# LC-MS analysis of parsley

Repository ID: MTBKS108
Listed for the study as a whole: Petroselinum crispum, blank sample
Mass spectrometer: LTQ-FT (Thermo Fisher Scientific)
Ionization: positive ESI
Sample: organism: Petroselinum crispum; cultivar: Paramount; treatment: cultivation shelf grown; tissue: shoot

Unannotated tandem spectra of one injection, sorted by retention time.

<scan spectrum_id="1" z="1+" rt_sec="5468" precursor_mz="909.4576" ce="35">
<mzs>892.1898 891.5272 890.6227 885.5364 881.5683 872.5585 865.5472 863.9458 809.6819 801.5256 797.2092 775.3211 774.3849 697.4542 691.7847 651.7968 646.5885 631.3544</mzs>
<intensities>299 981 728 203 178 206 206 197 452 197 169 293 205 1000 179 192 190 330</intensities>
</scan>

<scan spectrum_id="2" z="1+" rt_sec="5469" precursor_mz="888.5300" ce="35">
<mzs>871.7303 870.7385 866.0571 844.9472 789.5786 775.7565 726.4560 673.4139 660.4135 659.5856 658.7110 633.5884 632.4365 631.4477 579.5231 564.6950 530.4257 529.3004</mzs>
<intensities>616 621 265 224 223 306 204 896 401 416 368 270 869 562 191 239 349 1000</intensities>
</scan>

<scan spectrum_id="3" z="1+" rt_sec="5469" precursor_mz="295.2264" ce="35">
<mzs>278.2015 277.2178</mzs>
<intensities>1000 417</intensities>
</scan>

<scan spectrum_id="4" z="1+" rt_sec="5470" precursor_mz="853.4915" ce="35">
<mzs>835.7641 835.0647 817.7383 809.2006 793.7325 763.8381 753.5977 718.7043 681.2579 676.1444 665.5085 663.4970 572.9543 570.7090 561.3120 555.2538 511.3271 403.2499</mzs>
<intensities>322 1000 158 216 218 176 157 208 235 178 233 198 165 176 221 195 195 159</intensities>
</scan>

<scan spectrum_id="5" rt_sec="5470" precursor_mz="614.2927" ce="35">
<mzs>597.5102 596.4365 595.4612 582.4269 581.2624 577.4222 568.4316 567.0186 555.3981 553.2405 541.4326 539.4764 521.4447 486.8580 472.5417 319.2756 311.2446 247.2318</mzs>
<intensities>189 888 1000 147 238 123 205 207 115 193 158 128 172 114 124 119 122 146</intensities>
</scan>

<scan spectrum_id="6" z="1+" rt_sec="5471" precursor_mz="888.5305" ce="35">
<mzs>871.6890 870.6196 853.3858 845.3979 844.2267 834.8285 691.4189 673.4635 661.5378 659.5914 655.5399 637.4572 633.3547 632.5931 631.5074 593.5464 530.4178 529.4962</mzs>
<intensities>445 275 147 128 133 77 192 518 96 179 113 80 165 252 186 76 84 1000</intensities>
</scan>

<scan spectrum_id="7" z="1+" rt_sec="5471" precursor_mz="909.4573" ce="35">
<mzs>891.5807 890.6511 885.7821 873.4388 872.5824 859.1965 850.6729 765.7878 747.5903 697.4880 666.6378 646.6514 645.9747 631.4274 628.9124 587.6511 335.3244 305.2728</mzs>
<intensities>785 545 118 112 345 129 97 88 340 1000 105 327 104 389 138 126 94 145</intensities>
</scan>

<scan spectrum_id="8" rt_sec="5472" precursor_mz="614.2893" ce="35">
<mzs>596.5403 595.4625 583.0723 569.6000 568.6316 567.4725 553.2924 551.7790 539.4674 509.4459 443.3665 422.2173 370.8777 367.2417 345.3004 305.2589 282.3505 191.1665</mzs>
<intensities>523 1000 237 243 190 253 100 126 112 126 123 116 163 131 106 98 156 105</intensities>
</scan>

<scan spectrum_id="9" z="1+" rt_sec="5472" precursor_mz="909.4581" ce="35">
<mzs>891.6669 890.8913 890.2783 873.4415 871.8511 864.6157 850.8869 835.7007 795.6285 785.1418 778.6381 697.4991 673.8846 663.4706 646.8665 631.3062 599.3475 581.4949</mzs>
<intensities>384 316 418 263 145 152 145 124 120 134 165 1000 137 140 144 484 121 202</intensities>
</scan>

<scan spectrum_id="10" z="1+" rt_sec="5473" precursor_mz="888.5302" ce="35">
<mzs>871.6268 870.9307 844.5700 843.5665 831.0726 829.8743 827.2835 825.3521 755.6869 707.3205 697.4096 673.4439 660.4923 632.5496 631.6028 561.3246 545.6276 529.4677</mzs>
<intensities>676 339 139 131 176 155 148 146 204 252 217 706 283 527 734 257 192 1000</intensities>
</scan>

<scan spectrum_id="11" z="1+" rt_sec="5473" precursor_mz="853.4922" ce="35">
<mzs>836.2433 835.4973 808.9252 794.4405 783.4766 683.7397 657.3478 622.2108 575.4100 561.3570 559.3535 523.6162 494.7627 489.5335 479.0181 463.1132 445.2551 354.9810</mzs>
<intensities>224 1000 252 245 343 500 217 203 563 384 279 240 237 266 396 262 200 333</intensities>
</scan>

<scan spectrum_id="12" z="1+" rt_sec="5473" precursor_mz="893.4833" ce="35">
<mzs>874.9562 731.5869 682.5614 681.4601 615.3229 519.3677 453.2418 405.2777</mzs>
<intensities>55 111 40 1000 294 66 31 23</intensities>
</scan>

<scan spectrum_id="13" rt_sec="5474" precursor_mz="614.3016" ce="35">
<mzs>596.5294 595.3587 583.6070 582.8694 581.5329 578.7455 577.5956 570.3717 568.3323 565.1016 553.4734 538.5103 521.3806 497.5256 478.4404 337.1533 319.3786 231.2127</mzs>
<intensities>935 1000 147 252 159 186 144 222 200 169 235 150 190 176 147 190 167 163</intensities>
</scan>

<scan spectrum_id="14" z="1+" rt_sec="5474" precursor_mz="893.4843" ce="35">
<mzs>875.6168 874.5164 731.5828 682.5038 681.4771 615.4368 519.4058 453.3536</mzs>
<intensities>34 25 98 22 1000 326 59 50</intensities>
</scan>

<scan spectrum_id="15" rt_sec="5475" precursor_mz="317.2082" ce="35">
<mzs>302.1572 299.1279 289.3459 285.1888 281.2638 276.1598 273.1865 271.2904 261.1516 259.2871 257.0777 253.3201 243.2641 233.1424 232.0468 231.1111 225.2451 191.2368</mzs>
<intensities>106 997 173 306 72 129 128 268 85 93 78 97 102 1000 244 224 77 96</intensities>
</scan>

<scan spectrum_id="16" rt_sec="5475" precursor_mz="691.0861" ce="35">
<mzs>673.4815 672.6008 663.1977 657.5867 655.5599 654.5242 645.8085 592.4391 549.2331 533.4418 519.1281 513.2882 493.3613 483.1833 479.3041 342.4123 309.1230 270.1556</mzs>
<intensities>777 1000 179 153 165 185 178 194 145 154 265 167 173 151 178 134 214 156</intensities>
</scan>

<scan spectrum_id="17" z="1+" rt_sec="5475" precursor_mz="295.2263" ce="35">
<mzs>278.1847 277.1982</mzs>
<intensities>1000 428</intensities>
</scan>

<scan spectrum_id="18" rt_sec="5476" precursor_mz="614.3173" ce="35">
<mzs>597.4538 596.5113 595.4045 577.5593 569.4839 568.6342 567.6351 555.5403 554.2560 540.1559 525.3098 510.6039 495.5973 442.3003 425.1884 335.2426 283.2402 237.2497</mzs>
<intensities>143 744 1000 329 448 286 269 123 221 177 143 139 121 120 164 160 193 124</intensities>
</scan>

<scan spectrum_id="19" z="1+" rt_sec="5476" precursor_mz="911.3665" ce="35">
<mzs>893.6075 892.4037 875.2984 874.4296 865.6373 857.2072 779.3240 771.4860 699.4174 698.4361 697.4158 681.4749 633.3244 632.6686 587.4793 465.3290 403.2604 271.1625</mzs>
<intensities>333 121 40 47 45 56 1000 40 49 140 86 66 50 58 44 69 44 500</intensities>
</scan>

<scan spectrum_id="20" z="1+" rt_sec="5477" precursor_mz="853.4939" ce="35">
<mzs>836.5524 835.6199 822.2831 808.1093 793.6299 783.3271 781.4066 683.6011 681.4343 667.3552 657.6152 638.4343 575.2751 526.4249 507.6102 475.4114 303.2073 271.1907</mzs>
<intensities>563 549 241 373 164 325 196 1000 464 235 154 243 326 155 162 202 147 233</intensities>
</scan>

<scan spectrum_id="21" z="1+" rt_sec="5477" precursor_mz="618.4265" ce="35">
<mzs>601.4672 600.4246 599.4907 582.4763 581.5292 526.4326 525.4302 490.4586 428.3152 427.3239 381.3212 261.2998 255.1541 247.2686 237.2198 235.1769 233.0605 221.2766</mzs>
<intensities>154 1000 734 538 262 153 312 189 212 337 158 125 142 141 142 126 160 208</intensities>
</scan>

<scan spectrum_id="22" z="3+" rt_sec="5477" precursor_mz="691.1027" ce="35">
<mzs>673.4653 672.4091 655.8514 632.7711 622.3648 604.5634 592.5498 584.3613 563.4787 558.3748 547.4677 532.3295 529.6204 519.5116 461.3076 425.4622 386.5598 288.3123</mzs>
<intensities>527 1000 124 151 156 152 188 120 131 242 163 120 175 142 129 134 124 146</intensities>
</scan>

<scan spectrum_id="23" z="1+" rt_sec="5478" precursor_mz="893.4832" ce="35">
<mzs>875.1962 731.5420 681.4575 615.4151 519.3756 453.3406</mzs>
<intensities>28 85 1000 347 63 37</intensities>
</scan>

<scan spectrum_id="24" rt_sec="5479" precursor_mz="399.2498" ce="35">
<mzs>381.4228 380.4566 299.1513 198.9833</mzs>
<intensities>63 25 1000 281</intensities>
</scan>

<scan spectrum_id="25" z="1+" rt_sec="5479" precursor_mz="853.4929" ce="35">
<mzs>837.9694 836.5013 835.6188 831.3765 808.3281 807.5499 799.7406 729.6057 713.6750 683.7518 681.6295 658.8477 630.3395 545.4417 528.0052 497.4529 419.2992 287.1290</mzs>
<intensities>382 806 1000 376 546 461 351 584 515 630 752 382 401 448 415 376 726 357</intensities>
</scan>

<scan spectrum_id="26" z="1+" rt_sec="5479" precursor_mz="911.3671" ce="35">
<mzs>893.7020 892.4335 887.8409 875.0788 779.2651 748.4631 731.2269 699.1823 698.3550 697.4831 681.4073 633.4301 632.3811 403.2470 387.3099 369.2187 283.2902 271.1287</mzs>
<intensities>173 153 29 50 1000 30 29 50 95 29 28 36 39 47 36 26 34 612</intensities>
</scan>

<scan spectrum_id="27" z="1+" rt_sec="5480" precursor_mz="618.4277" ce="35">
<mzs>601.4564 600.4675 599.4462 582.4525 581.4011 526.5710 525.4844 490.1656 428.3536 427.2202 383.3638 360.0561 345.3985 327.2695 255.2413 233.1312 225.1105 221.1633</mzs>
<intensities>147 1000 698 649 176 193 218 231 215 537 199 154 116 132 162 147 123 186</intensities>
</scan>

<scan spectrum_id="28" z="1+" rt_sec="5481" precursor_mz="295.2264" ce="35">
<mzs>277.1785</mzs>
<intensities>1000</intensities>
</scan>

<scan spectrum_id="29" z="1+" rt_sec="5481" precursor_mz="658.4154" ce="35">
<mzs>648.5288 641.4841 640.5167 639.6368 635.2014 614.1870 612.2787 602.4117 584.4656 570.0527 565.5306 517.5182 503.6740 477.5578 461.2847 432.7211 403.3973 371.2961</mzs>
<intensities>89 54 1000 142 71 61 52 76 66 66 57 937 55 56 113 65 52 51</intensities>
</scan>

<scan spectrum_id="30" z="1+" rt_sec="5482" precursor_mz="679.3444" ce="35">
<mzs>669.5789 661.4742 660.5218 647.4366 645.4015 633.5098 632.5726 621.4216 619.6464 575.6248 535.3759 516.8651 515.6109 504.2325 473.4402 427.7186 425.2505 401.2774</mzs>
<intensities>143 1000 993 227 115 139 109 130 293 151 126 137 101 102 101 110 620 261</intensities>
</scan>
